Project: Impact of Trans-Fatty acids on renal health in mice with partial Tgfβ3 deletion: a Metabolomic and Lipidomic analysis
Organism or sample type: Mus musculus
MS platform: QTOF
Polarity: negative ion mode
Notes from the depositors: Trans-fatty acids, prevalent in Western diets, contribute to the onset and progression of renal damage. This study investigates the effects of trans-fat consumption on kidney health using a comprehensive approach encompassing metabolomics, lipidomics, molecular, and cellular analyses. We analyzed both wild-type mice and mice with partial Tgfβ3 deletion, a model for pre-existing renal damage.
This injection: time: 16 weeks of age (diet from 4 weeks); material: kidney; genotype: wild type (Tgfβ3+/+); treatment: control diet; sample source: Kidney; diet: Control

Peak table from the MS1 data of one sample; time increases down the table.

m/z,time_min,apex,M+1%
255.943,8.77,1.2e3,-
188.948,8.77,1.1e3,-
284.987,8.82,1.0e3,-
144.943,8.85,1.2e3,-
181.927,8.87,2.1e3,-
330.976,8.87,1.1e3,-
299.936,8.90,3.7e3,-
254.937,8.92,3.9e3,-
449.972,8.92,2.1e3,-
194.923,8.92,1.2e3,-
117.930,8.92,9.6e2,-
459.005,8.94,3.5e3,-
956.981,8.99,1.9e3,68
451.969,8.99,1.1e3,-
521.993,9.02,2.5e3,-
256.934,9.07,1.7e3,-
248.963,9.07,1.4e3,-
117.933,9.07,1.1e3,-
413.003,9.09,1.8e3,-
363.928,9.09,1.3e3,-
465.920,9.09,1.3e3,-
119.010,9.09,1.0e3,-
175.963,9.09,1.0e3,-
202.929,9.09,9.9e2,-
534.021,9.10,1.9e3,34
744.048,9.12,2.0e3,-
221.975,9.12,1.2e3,-
747.046,9.12,1.1e3,-
289.908,9.14,1.1e3,-
218.886,9.14,1.1e3,-
236.950,9.19,1.1e3,-
330.954,9.20,2.0e3,-
402.976,9.20,1.2e3,-
598.008,9.22,1.4e3,-
255.943,9.22,1.2e3,-
365.922,9.22,9.8e2,-
329.959,9.25,1.4e3,-
799.140,9.27,1.0e3,-
522.994,9.29,1.1e3,-
818.068,9.30,1.1e3,-
948.989,9.32,2.6e3,88
757.076,9.32,1.0e3,-
299.026,9.37,1.4e3,-
930.940,9.38,3.1e3,-
225.005,9.38,1.3e3,-
304.913,9.40,3.3e3,-
514.276,9.40,9.9e2,45
338.874,9.42,3.1e3,-
114.989,9.42,2.8e3,-
495.324,9.42,2.5e3,36
90.905,9.42,2.0e3,-
528.239,9.42,1.2e3,-
57.951,9.42,1.2e3,-
150.963,9.42,1.1e3,-
126.936,9.42,1.1e3,-
648.185,9.42,1.0e3,-
629.259,9.42,9.7e2,-
320.887,9.43,2.5e3,-
546.189,9.43,2.4e3,-
420.844,9.43,2.1e3,-
262.859,9.43,2.0e3,-
531.239,9.43,1.8e3,-
164.929,9.43,1.4e3,-
529.237,9.43,1.4e3,-
792.493,9.43,1.4e3,63
677.208,9.43,1.3e3,-
122.931,9.43,1.3e3,-
861.673,9.43,1.1e3,80
563.332,9.43,1.0e3,-
135.902,9.45,3.5e3,-
93.909,9.45,3.4e3,-
552.268,9.45,2.8e3,48
353.202,9.45,2.2e3,23
242.944,9.45,2.1e3,-
564.251,9.45,2.1e3,42
611.321,9.45,2.1e3,33
548.186,9.45,1.9e3,40
916.622,9.45,1.8e3,74
906.596,9.45,1.6e3,68
137.899,9.45,1.5e3,-
554.223,9.45,1.5e3,52
635.410,9.45,1.2e3,47
562.297,9.45,1.2e3,-
525.240,9.45,1.1e3,-
530.240,9.45,1.1e3,-
950.946,9.45,1.0e3,-
307.856,9.47,3.5e3,-
560.215,9.47,3.0e3,30
473.284,9.47,1.9e3,40
485.274,9.47,1.7e3,52
138.907,9.47,1.1e3,-
381.233,9.47,1.0e3,-
218.868,9.48,1.8e3,-
239.904,9.48,1.7e3,-
130.888,9.48,1.0e3,-
188.946,9.48,1.0e3,-
174.878,9.50,1.8e3,-
406.861,9.50,1.2e3,-
330.978,9.57,1.4e3,-
263.867,9.58,1.2e3,-
288.936,9.60,1.4e3,-
211.917,9.65,9.6e2,-
184.878,9.65,9.6e2,-
920.595,9.68,2.6e3,53
756.076,9.75,1.9e3,-
94.917,9.77,1.6e3,-
745.048,9.83,1.3e3,-
201.896,9.83,1.0e3,-
86.954,9.83,9.8e2,-
226.998,9.85,1.9e3,-
117.932,9.88,1.2e3,-
746.045,9.90,1.5e3,-
651.104,9.90,1.3e3,-
211.021,9.92,1.0e3,-
672.027,9.93,1.4e3,-
221.970,9.95,1.3e3,-
225.005,9.97,1.1e3,-
256.934,9.98,1.6e3,-
577.085,9.98,1.5e3,-
844.485,10.00,1.4e3,50
330.031,10.02,1.3e3,-
281.966,10.02,1.2e3,-
357.027,10.03,1.9e3,-
145.897,10.05,1.1e3,-
429.048,10.08,3.0e3,-
430.007,10.08,2.1e3,-
292.982,10.13,1.0e3,-
393.172,10.13,1.0e3,-
559.237,10.13,9.7e2,-
568.262,10.15,2.4e3,36
560.231,10.15,1.8e3,39
549.338,10.17,2.4e3,40
236.950,10.17,1.2e3,-
558.233,10.18,2.7e3,-
972.587,10.18,9.7e2,-
725.122,10.25,1.6e3,-
572.232,10.27,1.0e3,-
580.264,10.28,1.7e3,41
561.338,10.28,1.5e3,37
570.237,10.28,1.3e3,-
444.020,10.30,1.3e3,-
744.048,10.33,1.7e3,-
355.987,10.35,1.8e3,-
284.987,10.37,1.1e3,-
401.975,10.38,1.1e3,-
504.066,10.40,1.1e3,-
726.117,10.43,1.2e3,-
236.948,10.43,9.7e2,-
172.867,10.45,1.2e3,-
248.080,10.47,1.0e3,-
356.030,10.50,3.2e3,-
237.020,10.52,1.2e3,-
193.030,10.53,1.2e3,-
402.976,10.55,1.3e3,-
365.922,10.55,9.9e2,-
433.967,10.58,1.1e3,-
98.939,10.58,1.1e3,-
383.354,10.62,9.6e2,-
671.030,10.63,1.2e3,-
804.071,10.63,1.0e3,-
376.951,10.67,1.5e3,-
283.008,10.67,1.2e3,-
218.885,10.68,1.2e3,-
371.958,10.68,1.1e3,-
799.140,10.70,1.8e3,-
1225.740,10.70,1.1e3,64
327.959,10.77,1.0e3,-
180.917,10.78,1.8e3,-
263.867,10.78,1.1e3,-
281.966,10.80,1.3e3,-
719.534,10.85,1.9e3,-
448.976,10.85,1.8e3,-
289.907,10.85,1.1e3,-
876.605,10.88,3.0e3,50
742.547,10.92,1.6e3,62
403.048,10.92,1.4e3,-
331.028,10.92,1.0e3,-
256.953,10.97,1.3e3,-
181.926,10.98,2.0e3,-
818.066,11.00,2.5e3,-
292.984,11.02,1.3e3,-
300.937,11.07,1.0e3,-
119.009,11.07,9.8e2,-
188.948,11.10,1.2e3,-
456.008,11.12,1.1e3,-
1068.668,11.13,2.0e3,57
821.064,11.13,1.2e3,-
255.011,11.17,3.8e3,-
801.135,11.20,1.1e3,58
241.058,11.20,1.0e3,-
292.981,11.22,1.1e3,-
150.915,11.22,1.0e3,-
820.064,11.23,1.9e3,-
846.501,11.27,2.0e3,45
340.985,11.27,1.4e3,-
239.905,11.27,1.4e3,-
831.094,11.28,1.4e3,-
465.920,11.30,1.4e3,-
129.936,11.30,1.0e3,-
819.509,11.30,1.0e3,-
295.993,11.32,2.1e3,-
800.135,11.32,1.5e3,-
627.500,11.32,1.2e3,-
818.505,11.38,2.9e3,-
860.610,11.38,1.4e3,-
974.603,11.38,1.3e3,60
959.525,11.38,1.2e3,72
368.006,11.38,1.0e3,-
685.529,11.40,2.6e3,-
891.478,11.40,1.8e3,46
207.975,11.40,9.7e2,-
876.498,11.42,1.2e3,42
890.472,11.45,1.6e3,-
881.524,11.45,1.5e3,-
686.532,11.45,1.1e3,-
236.950,11.45,1.1e3,-
793.502,11.47,2.8e3,52
598.008,11.48,1.4e3,-
182.897,11.50,1.2e3,-
760.557,11.52,1.7e3,50
282.011,11.52,1.7e3,-
292.982,11.53,1.0e3,-
714.552,11.53,9.7e2,-
819.067,11.55,1.8e3,-
226.966,11.57,1.3e3,-
365.922,11.62,1.1e3,-
258.917,11.62,1.1e3,-
449.971,11.63,2.2e3,-
765.575,11.65,1.9e3,48
523.989,11.65,1.8e3,-
327.959,11.65,9.7e2,-
281.967,11.65,9.7e2,-
158.979,11.67,3.8e3,-
221.974,11.67,1.2e3,-
128.878,11.70,2.3e3,-
394.891,11.73,1.4e3,-
281.965,11.73,1.1e3,-
162.839,11.75,1.3e3,-
880.085,11.77,1.4e3,-
397.227,11.77,1.3e3,-
371.005,11.77,1.1e3,-
289.907,11.77,1.0e3,-
218.884,11.77,9.6e2,-
763.560,11.78,2.7e3,53
293.987,11.82,2.9e3,-
102.934,11.82,2.3e3,-
879.088,11.82,1.1e3,-
160.842,11.83,1.5e3,-
363.927,11.85,1.4e3,-
378.919,11.85,1.3e3,-
256.937,11.88,1.8e3,-
522.993,11.88,1.4e3,-
386.983,11.88,1.3e3,-
451.969,11.88,1.1e3,-
296.992,11.88,1.1e3,-
311.962,11.92,1.3e3,-
503.066,11.93,1.9e3,-
596.011,11.95,2.1e3,-
262.859,11.97,1.6e3,-
341.109,11.98,9.6e2,-
330.954,12.00,2.4e3,-
255.942,12.02,1.5e3,-
291.902,12.02,1.1e3,-
235.926,12.08,3.2e3,-
248.963,12.10,1.7e3,-
327.034,12.10,1.0e3,-
521.992,12.13,3.1e3,-
693.472,12.18,1.2e3,-
375.844,12.18,1.1e3,-
460.002,12.20,2.5e3,-
669.383,12.22,2.0e3,43
301.932,12.22,1.8e3,-
534.490,12.22,1.7e3,43
822.531,12.22,1.6e3,50
878.088,12.22,1.5e3,-
570.466,12.22,1.2e3,-
597.485,12.22,1.1e3,-
339.988,12.23,3.1e3,-
430.047,12.23,1.1e3,-
743.487,12.23,9.7e2,-
597.011,12.25,1.3e3,-
326.903,12.25,1.3e3,-
377.948,12.27,1.2e3,-
443.830,12.27,1.2e3,-
104.929,12.27,1.0e3,-
374.955,12.28,3.2e3,-
129.976,12.28,1.5e3,-
263.867,12.28,1.1e3,-
784.492,12.28,1.1e3,-
294.955,12.30,1.0e3,-
310.931,12.32,1.4e3,-
798.527,12.32,1.4e3,-
774.529,12.33,3.0e3,51
219.968,12.33,2.2e3,-
670.029,12.33,1.6e3,-
852.575,12.33,1.0e3,-
281.967,12.33,9.8e2,-
161.895,12.35,9.9e2,-
369.012,12.38,1.0e3,-
829.096,12.43,3.3e3,-
265.972,12.43,2.9e3,-
764.555,12.43,1.9e3,-
982.456,12.43,1.5e3,-
799.532,12.45,3.7e3,-
843.514,12.45,2.3e3,-
1029.465,12.45,1.4e3,-
207.976,12.45,1.1e3,-
413.003,12.47,1.7e3,-
829.497,12.47,1.3e3,-
814.105,12.47,1.2e3,75
805.526,12.47,1.1e3,-
1050.443,12.47,9.7e2,-
877.522,12.48,3.6e3,-
682.058,12.48,1.7e3,-
906.538,12.48,1.3e3,-
1009.420,12.48,1.1e3,65
1013.496,12.48,1.0e3,63
831.510,12.48,9.9e2,-
951.525,12.50,2.9e3,50
830.094,12.50,2.6e3,-
983.462,12.50,1.7e3,48
946.504,12.50,1.7e3,49
844.517,12.50,1.3e3,-
915.475,12.52,3.2e3,47
847.489,12.52,2.1e3,55
914.469,12.52,1.8e3,-
568.495,12.52,1.7e3,-
842.490,12.52,1.5e3,-
890.491,12.52,1.2e3,-
1051.449,12.52,1.2e3,-
164.895,12.52,1.1e3,-
960.475,12.53,2.9e3,82
1028.460,12.53,1.5e3,-
897.493,12.53,1.4e3,50
896.496,12.53,1.3e3,-
861.544,12.53,1.2e3,73
740.535,12.53,1.2e3,-
534.021,12.55,2.3e3,27
963.483,12.55,1.0e3,-
123.005,12.55,1.0e3,-
598.503,12.55,9.7e2,-
945.509,12.57,2.1e3,-
828.478,12.57,1.0e3,-
689.551,12.58,1.7e3,-
863.539,12.58,1.0e3,-
494.878,12.58,1.0e3,-
1019.513,12.60,1.1e3,-
795.518,12.65,1.4e3,-
771.517,12.67,3.9e3,51
805.504,12.68,1.1e3,-
459.004,12.70,3.9e3,-
713.495,12.72,2.6e3,31
804.479,12.72,2.2e3,-
950.508,12.77,1.3e3,-
817.502,12.80,1.0e3,-
949.505,12.82,2.1e3,-
202.929,12.83,1.0e3,-
901.505,12.85,1.2e3,70
818.515,12.85,1.2e3,-
98.939,12.87,1.1e3,-
161.894,12.88,9.6e2,-
993.490,12.90,1.1e3,-
104.929,12.90,1.0e3,-
281.968,12.90,9.9e2,-
835.525,12.92,2.1e3,-
957.444,12.92,1.2e3,-
244.972,12.92,1.1e3,-
873.158,12.93,1.6e3,-
719.486,12.93,1.3e3,-
859.163,12.93,1.0e3,-
821.531,12.93,9.9e2,-
925.505,12.95,3.4e3,51
977.517,12.97,9.6e2,-
239.905,13.00,1.2e3,-
129.867,13.02,9.6e2,-
132.868,13.03,1.9e3,-
236.949,13.03,9.7e2,-
248.963,13.07,1.6e3,-
836.544,13.10,1.9e3,61
737.531,13.10,1.4e3,-
810.512,13.12,3.1e3,-
533.022,13.13,3.0e3,-
694.481,13.13,2.6e3,-
768.497,13.13,2.4e3,-
854.495,13.15,3.6e3,67
752.534,13.15,1.5e3,-
381.987,13.17,2.7e3,-
263.866,13.17,9.8e2,-
695.485,13.18,1.3e3,-
117.931,13.18,1.2e3,-
931.431,13.18,1.0e3,-
654.299,13.18,9.7e2,-
932.437,13.20,1.2e3,-
688.492,13.22,3.3e3,45
953.105,13.22,1.0e3,-
812.541,13.23,1.7e3,58
160.842,13.23,1.4e3,-
327.959,13.23,1.1e3,-
150.963,13.23,1.0e3,-
281.968,13.23,9.8e2,-
